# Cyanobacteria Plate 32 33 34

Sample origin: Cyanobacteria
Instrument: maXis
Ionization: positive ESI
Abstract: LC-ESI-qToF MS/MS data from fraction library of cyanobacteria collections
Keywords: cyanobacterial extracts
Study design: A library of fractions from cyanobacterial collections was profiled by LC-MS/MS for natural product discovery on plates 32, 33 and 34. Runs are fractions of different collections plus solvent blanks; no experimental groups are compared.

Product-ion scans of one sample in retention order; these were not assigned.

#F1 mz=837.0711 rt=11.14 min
117.0916:877 147.1020:539 161.1187:483 173.1165:413 175.1325:928 186.1255:464 233.1747:513 389.2509:658 447.2956:458 491.3188:595 532.3421:438 535.3392:649 549.3548:535 563.3753:683 591.3824:413 593.3890:896 607.4001:873 621.4248:589 622.4174:428 651.4307:873 665.4433:428 679.4576:438 709.4648:664 724.4935:445 795.5361:467 825.5522:587 835.2817:434 837.0724:999

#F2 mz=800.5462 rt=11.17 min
115.0734:320 117.0909:627 161.1169:373 173.1164:300 175.1328:499 179.1161:295 219.1576:360 233.1732:255 433.2733:361 447.2915:385 475.3085:255 491.3195:373 505.3332:339 535.3450:307 549.3593:405 563.3731:436 593.3850:481 607.4042:546 651.4302:450 665.4435:368 666.4448:293 709.4659:293 723.4839:287 767.5119:360 781.5260:272 798.0290:376 798.2849:251 800.5492:999

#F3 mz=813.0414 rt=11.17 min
115.0753:199 117.0934:214 161.1153:159 175.1320:266 201.1277:161 219.1602:166 375.2325:175 433.2786:180 446.2779:221 505.3319:272 549.3630:234 555.3619:211 563.3735:224 607.4026:193 651.4297:198 665.4383:174 695.4556:223 709.4663:253 753.4956:199 767.5117:287 776.2720:185 776.5302:166 810.3134:184 810.5678:237 810.8187:226 811.0539:201 811.3011:362 813.0458:999

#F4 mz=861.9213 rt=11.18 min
101.0599:199 115.0754:161 117.0920:269 147.1039:170 161.1169:190 175.1317:591 219.1573:232 433.2796:150 505.3327:195 535.3477:205 549.3600:200 563.3767:236 593.3846:182 607.4017:172 621.4166:234 651.4240:178 665.4367:214 679.4525:267 709.4698:160 737.4965:211 767.5162:177 795.5376:221 837.5554:153 857.5870:148 859.6085:181 859.9318:305 860.2668:474 861.9250:999

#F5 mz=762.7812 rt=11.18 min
117.0914:898 161.1170:769 173.1166:346 175.1342:573 179.1177:393 201.1452:393 219.1593:474 231.1618:370 291.2135:348 433.2775:480 447.2895:610 491.3151:373 505.3328:468 535.3492:346 549.3574:999 563.3801:420 564.3759:359 607.4052:779 621.4191:626 637.4097:392 651.4303:517 652.4401:392 665.4410:963 679.4623:556 709.4670:665 723.4916:456 760.5187:393 762.7839:458

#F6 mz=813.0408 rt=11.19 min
117.0918:299 157.1235:146 161.1171:201 175.1323:140 179.1135:153 233.1755:156 388.2397:143 433.2754:136 482.3150:131 491.3156:165 526.8365:129 562.3662:174 563.3754:139 593.3871:169 607.3996:159 637.4128:142 651.4263:212 652.4310:145 666.4437:168 723.4841:306 753.5041:147 767.5103:176 779.5073:135 810.3148:378 810.5678:260 810.8169:279 811.3036:783 813.0430:999

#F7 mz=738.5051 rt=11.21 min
117.0905:283 175.1337:263 219.1595:323 295.2013:216 389.2512:207 424.2685:228 433.2751:236 447.2923:247 489.3210:206 491.3161:419 505.3320:273 517.3273:228 535.3406:315 549.3599:361 563.3769:448 593.3859:214 607.4020:449 621.4143:409 651.4283:283 665.4412:535 666.4427:351 680.4583:222 709.4701:325 723.4847:459 733.0143:366 734.2466:231 735.2585:216 738.5046:999

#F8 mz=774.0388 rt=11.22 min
115.0748:576 117.0910:443 157.1031:421 161.1173:394 175.1313:464 233.1731:385 389.2500:464 424.2691:415 491.3173:504 505.3362:656 549.3583:627 562.3643:508 563.3722:551 593.3865:575 607.4003:999 621.4163:481 651.4266:541 665.4425:633 666.4487:379 679.4521:471 709.4669:582 723.4861:623 737.5083:442 767.5071:539 768.5238:372 769.7793:482 770.7806:391 774.0358:775

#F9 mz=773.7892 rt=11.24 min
103.0738:596 117.0896:544 175.1302:659 389.2482:514 433.2730:537 477.3030:624 491.3170:842 497.3102:596 505.3320:537 540.3503:547 549.3585:627 563.3745:614 591.3849:511 593.3850:720 607.4016:835 619.4028:601 621.4174:784 651.4293:654 665.4429:999 677.4429:506 679.4607:668 709.4725:771 723.4825:536 767.5097:621 769.2823:649 770.7656:643 771.2762:503 773.7895:718

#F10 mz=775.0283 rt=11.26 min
117.0910:248 161.1176:336 173.1159:228 175.1325:300 389.2507:220 433.2752:202 491.3150:433 505.3318:247 506.3386:194 535.3392:279 549.3583:400 561.3590:194 563.3708:303 607.4000:264 621.4144:306 651.4283:360 665.4393:265 666.4521:241 709.4661:340 723.4833:330 753.4929:207 767.5153:222 769.5314:190 770.7698:187 772.5367:190 773.0197:197 773.5139:538 775.0266:999

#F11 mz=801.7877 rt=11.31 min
97.0638:85 117.0914:155 161.1180:86 175.1332:130 233.1753:124 331.2104:106 433.2746:163 447.2924:86 477.3036:107 491.3222:222 492.3258:83 549.3612:233 563.3757:107 593.3864:138 607.4044:234 608.4108:83 621.4209:124 651.4330:173 665.4457:220 679.4594:91 709.4716:162 723.4860:129 753.5016:137 767.5189:117 799.0549:200 799.3104:236 799.5544:125 801.7913:999

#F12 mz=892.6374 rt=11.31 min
117.0907:258 173.1168:105 175.1324:164 233.1760:118 447.2931:199 491.3172:101 505.3358:267 563.3764:166 591.2578:503 592.2626:785 593.2656:284 594.2647:112 607.4019:140 609.2709:288 610.2717:409 611.2766:219 621.4163:159 622.4234:109 665.4437:165 679.4614:124 723.4869:122 737.5009:206 839.5690:148 870.5619:109 888.5732:999 889.5777:724 890.5785:244 892.6346:127
